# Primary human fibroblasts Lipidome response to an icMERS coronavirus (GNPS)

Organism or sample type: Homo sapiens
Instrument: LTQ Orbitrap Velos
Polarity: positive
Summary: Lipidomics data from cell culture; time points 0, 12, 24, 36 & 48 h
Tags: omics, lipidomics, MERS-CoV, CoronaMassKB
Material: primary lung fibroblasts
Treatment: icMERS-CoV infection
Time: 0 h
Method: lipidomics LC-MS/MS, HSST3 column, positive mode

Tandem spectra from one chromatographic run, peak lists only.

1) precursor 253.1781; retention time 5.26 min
# M/Z abundance
113.0594 0.05
123.0801 0.04
125.0958 0.04
137.0957 0.03
139.0723 0.03
140.1067 0.04
151.0723 1.00
171.0983 0.04
177.1269 0.03
183.0984 0.74
193.1218 0.03
193.1583 0.03
195.1006 0.06
217.1583 0.04
221.1504 0.06
235.1316 0.05
235.1681 0.06
253.1763 0.31

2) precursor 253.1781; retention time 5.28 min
# M/Z abundance
113.0033 0.04
115.0274 0.03
123.0862 0.07
151.0517 0.08
175.1479 0.05
177.1764 0.02
183.0819 0.80
189.1582 0.03
193.1319 0.09
195.0968 0.14
207.1040 0.09
209.1205 0.03
211.1161 0.05
217.1342 0.11
221.1010 0.20
225.2122 0.03
235.1178 1.00
235.7877 0.07

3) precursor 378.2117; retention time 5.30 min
# M/Z abundance
95.1023 0.13
97.0988 0.17
99.0743 0.35
101.0335 0.12
111.0629 0.15
112.9997 0.24
123.0626 0.30
139.0600 0.15
155.0614 0.17
156.9451 0.25
248.1581 0.29
285.1949 0.14
315.2956 0.15
333.2135 0.14
342.2838 0.19
343.1650 0.35
360.2248 1.00
361.1653 0.94

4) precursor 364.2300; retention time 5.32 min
# M/Z abundance
99.0651 0.13
111.0686 0.11
113.0974 0.30
115.1205 0.12
123.0730 0.18
157.1051 0.10
171.1536 0.16
247.2139 0.13
248.1737 0.24
271.1416 0.12
292.2291 0.18
301.2250 0.12
304.3519 0.11
319.2855 0.11
329.2120 0.25
332.2957 0.09
346.2314 1.00
347.2378 0.62

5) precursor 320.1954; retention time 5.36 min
# M/Z abundance
99.1275 0.10
115.0711 0.05
143.1554 0.05
157.1636 0.06
185.1978 0.14
195.1671 0.17
227.1540 0.11
235.2149 0.07
237.1079 0.20
237.7630 0.08
245.2293 0.07
246.2422 0.20
274.1731 0.06
275.1707 0.09
285.2475 0.13
301.2625 0.11
302.2480 1.00
303.1914 0.85

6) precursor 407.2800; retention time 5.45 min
# M/Z abundance
179.1188 0.06
245.2328 0.05
277.2125 0.07
291.2253 0.06
304.1879 0.22
305.1815 0.27
320.3457 0.12
331.2325 0.06
334.3634 0.19
347.1912 0.44
349.2742 0.19
361.3583 0.07
362.3260 0.06
371.3554 0.15
372.3785 0.06
375.1986 0.13
389.2793 1.00
390.2968 0.20

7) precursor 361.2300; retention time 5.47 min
# M/Z abundance
127.0303 0.09
217.1454 0.08
251.1805 0.10
252.0715 0.13
253.0698 0.13
268.0670 0.09
269.0450 0.09
285.1323 0.12
301.1664 0.15
303.2288 0.10
315.1997 0.11
319.0589 0.07
325.2056 0.11
326.2093 0.28
329.1556 0.24
343.1628 1.00
344.1604 0.53
361.2307 0.08

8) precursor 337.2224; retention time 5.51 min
# M/Z abundance
123.1280 0.03
181.1213 0.02
193.1163 0.04
221.1938 0.03
249.1331 0.04
253.1678 0.03
261.2529 0.03
263.1124 0.03
265.2175 0.02
277.1986 0.09
279.1427 0.07
291.2155 0.05
292.1914 0.34
301.2740 0.07
305.1815 0.12
309.3511 0.03
319.1729 0.46
320.1911 1.00

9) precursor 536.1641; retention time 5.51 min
# M/Z abundance
147.0651 0.05
149.0445 0.54
167.0549 0.13
221.0837 0.12
223.0628 0.11
225.0421 0.04
239.0941 0.06
281.0504 0.70
299.0608 1.00
309.2019 0.05
326.9649 0.06
341.0166 0.10
344.9753 0.22
355.0684 0.03
359.0276 0.14
415.0353 0.48
503.1067 0.03

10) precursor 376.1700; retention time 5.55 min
# M/Z abundance
99.0496 0.02
173.0655 0.04
191.0908 0.08
209.0848 0.34
293.2161 0.03
341.1573 0.22
358.2653 0.10
359.1471 1.00
359.8572 0.05

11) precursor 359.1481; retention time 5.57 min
# M/Z abundance
91.0705 0.27
97.0073 0.13
105.0519 0.06
109.0768 0.05
123.1167 0.03
127.0307 0.25
129.0879 0.04
145.0558 0.16
201.1577 0.03
219.1471 0.08
231.1087 0.09
249.0993 0.37
251.1322 1.00
251.9102 0.04
267.1060 0.50
283.2860 0.17
341.1957 0.49
342.1736 0.08

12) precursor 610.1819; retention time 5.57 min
# M/Z abundance
147.0650 0.04
149.0445 0.46
167.0549 0.11
221.0837 0.53
225.0424 0.08
239.0942 0.30
266.9980 0.16
268.9777 0.04
281.0504 0.30
285.0088 0.95
299.0609 0.47
326.9638 0.04
344.9754 0.13
355.0690 1.00
359.0274 0.03
400.9837 0.25
415.0348 0.07
418.9942 0.16

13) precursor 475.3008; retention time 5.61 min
# M/Z abundance
211.0770 0.12
269.1631 0.13
271.1461 0.18
285.0817 0.11
327.2397 0.14
343.1749 0.11
345.2805 0.14
387.2451 0.25
399.2277 0.13
401.2202 0.20
415.2854 0.26
417.2310 0.35
431.2157 0.15
439.3154 0.15
440.3088 0.23
443.3503 0.33
457.1633 1.00
458.3909 0.59

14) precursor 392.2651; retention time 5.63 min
# M/Z abundance
97.0645 0.09
99.0438 0.08
101.0595 0.06
113.0592 0.08
123.0801 0.05
127.0747 0.04
140.1074 0.03
149.0228 0.19
150.0253 0.08
289.2012 0.46
290.2041 0.24
292.2009 0.39
307.2117 1.00
308.2151 0.63
334.2101 0.07
350.2053 0.04
373.2581 0.27
374.2627 0.29

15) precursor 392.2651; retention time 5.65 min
# M/Z abundance
113.0967 0.16
149.0285 0.22
150.0127 0.07
157.1977 0.08
262.2422 0.08
280.1961 0.19
289.2455 0.32
290.2887 0.20
292.2023 0.88
307.2819 0.14
308.2607 0.12
329.3161 0.16
332.1911 0.09
334.3072 0.09
357.2817 0.16
373.3569 0.88
374.3121 1.00
375.2194 0.36

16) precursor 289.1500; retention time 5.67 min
# M/Z abundance
188.9991 0.07
201.1876 0.07
215.2039 0.06
219.2513 0.06
225.0127 0.08
227.0709 0.10
229.0576 0.15
231.1433 0.42
243.2099 0.06
245.2029 0.11
247.2062 0.07
253.3182 0.22
254.2371 0.07
257.2414 0.14
261.3196 0.11
270.2713 0.11
271.2144 1.00
272.1752 0.40

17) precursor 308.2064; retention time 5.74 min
# M/Z abundance
164.0748 0.10
170.1767 0.08
180.1309 0.08
188.1414 0.04
194.1090 0.06
204.1928 0.05
220.1183 0.04
232.2113 0.04
234.1932 0.10
235.2102 0.04
248.0767 0.17
250.1653 0.05
262.1759 0.06
272.1653 0.12
273.2030 0.05
276.1234 0.13
290.1729 1.00
291.1458 0.34

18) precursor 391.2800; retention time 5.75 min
# M/Z abundance
113.1005 0.08
148.9565 0.23
167.0200 0.05
251.1989 0.02
261.1776 0.05
279.1348 0.23
289.2015 0.28
307.2144 0.16
333.1921 0.03
359.2951 0.02
373.2996 1.00
374.2193 0.09

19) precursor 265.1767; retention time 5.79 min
# M/Z abundance
109.0576 0.05
137.1396 0.07
149.0851 0.06
177.1386 0.05
189.2101 0.06
195.1108 0.24
205.1162 0.11
206.1813 0.06
207.2127 0.12
209.1494 0.05
219.2713 0.16
221.0235 0.07
223.2240 0.09
229.2491 0.12
233.2274 0.65
237.2232 0.07
247.1729 1.00
248.2135 0.07

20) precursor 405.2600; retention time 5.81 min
# M/Z abundance
257.2190 0.07
265.2033 0.08
271.3225 0.09
303.2503 0.07
305.2342 0.07
329.3346 0.08
331.2928 0.10
345.1326 0.22
347.3374 0.26
359.3008 0.21
360.2301 0.64
369.3905 0.12
370.3227 0.16
373.3017 0.22
386.4523 0.11
387.3018 1.00
388.2280 0.87
396.8825 0.21

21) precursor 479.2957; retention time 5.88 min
# M/Z abundance
265.1370 0.10
292.2258 0.09
306.8052 0.12
375.3167 0.18
391.3678 0.30
392.3124 1.00
394.7308 0.12
403.3897 0.24
415.3607 0.23
419.2856 0.22
421.3252 0.40
433.4223 0.10
438.7801 0.22
443.3879 0.13
447.4079 0.36
460.5193 0.11
461.3576 0.67
462.3172 0.13

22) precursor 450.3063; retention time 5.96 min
# M/Z abundance
99.0402 0.06
111.1357 0.06
157.0771 0.09
245.2516 0.06
292.3238 0.08
361.1916 0.17
363.3270 0.07
374.3325 0.05
390.2783 0.07
391.3910 0.22
392.3183 1.00
399.2708 0.08
415.3158 0.11
418.4177 0.05
432.3529 0.46
433.2744 0.78
434.1373 0.08
441.3436 0.08

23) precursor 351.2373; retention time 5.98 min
# M/Z abundance
101.0392 0.30
123.0628 0.04
175.1521 0.04
217.1082 0.07
237.2032 0.03
251.2063 0.05
263.1588 0.03
275.1548 0.07
277.2023 0.06
291.1189 0.10
293.1638 0.12
305.2683 0.04
309.3037 0.05
315.2268 0.07
319.1896 0.05
333.2076 0.49
334.2277 1.00
334.9471 0.07

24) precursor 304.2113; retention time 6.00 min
# M/Z abundance
109.0195 0.07
127.1059 0.12
157.1321 0.13
185.1989 0.19
211.1812 0.44
228.1106 0.11
229.2510 0.07
233.1746 0.18
234.2506 0.32
237.2271 0.10
244.1612 0.07
245.2104 0.07
246.1766 0.10
251.3108 0.19
262.2982 0.14
269.0648 0.29
286.2134 0.94
287.1652 1.00

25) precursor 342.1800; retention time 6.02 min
# M/Z abundance
236.2518 0.07
240.2033 0.08
254.2917 0.08
265.2310 0.07
266.2408 0.07
268.2503 0.10
270.1931 0.10
271.2603 0.06
279.2406 0.11
282.2517 0.07
286.2130 0.07
297.2348 0.22
306.3500 0.17
307.2504 0.36
310.3064 0.16
324.2790 0.65
325.2830 1.00
326.0945 0.10

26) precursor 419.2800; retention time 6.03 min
# M/Z abundance
106.8726 0.07
123.0793 0.07
135.0799 0.13
136.0831 0.07
149.0221 0.08
197.0774 0.07
208.0857 0.07
209.1161 0.39
210.1198 0.41
289.2003 0.07
307.2103 0.08
317.1956 0.47
345.0852 0.14
374.2419 1.00
381.1648 0.16
391.2693 0.13
401.2647 0.08
419.2768 0.71

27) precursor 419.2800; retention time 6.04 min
# M/Z abundance
210.1782 0.07
275.1651 0.21
293.2134 0.08
317.2247 0.84
331.2909 0.07
345.2273 0.08
359.2894 0.13
361.3393 0.10
373.3608 0.08
374.2898 0.88
375.2883 0.07
381.2068 0.50
383.2439 0.25
384.3683 0.07
387.2813 0.10
391.2860 0.32
401.2243 1.00
402.2386 0.51

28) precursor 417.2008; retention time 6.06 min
# M/Z abundance
123.0410 0.33
133.0477 0.12
179.1062 0.15
197.0794 0.21
221.8228 0.14
275.1444 0.13
284.1877 0.15
313.1741 1.00
346.9659 0.14
381.1665 0.98

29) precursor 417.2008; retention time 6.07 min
# M/Z abundance
213.1632 0.03
255.1504 0.04
284.2338 0.04
313.2299 0.07
329.2910 0.05
343.2655 0.06
353.2997 0.04
356.2946 0.04
357.1857 0.09
359.2062 0.08
371.3124 0.05
372.2676 0.06
381.2062 1.00
382.2687 0.07
385.3138 0.05
398.3722 0.06
399.2351 0.61
400.2852 0.27

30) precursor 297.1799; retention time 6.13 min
# M/Z abundance
102.0698 0.10
195.0905 0.08
196.0677 1.00
196.9258 0.03
227.1072 0.24
239.2098 0.02
253.1915 0.22
261.2859 0.03
265.2459 0.10
279.1909 0.25
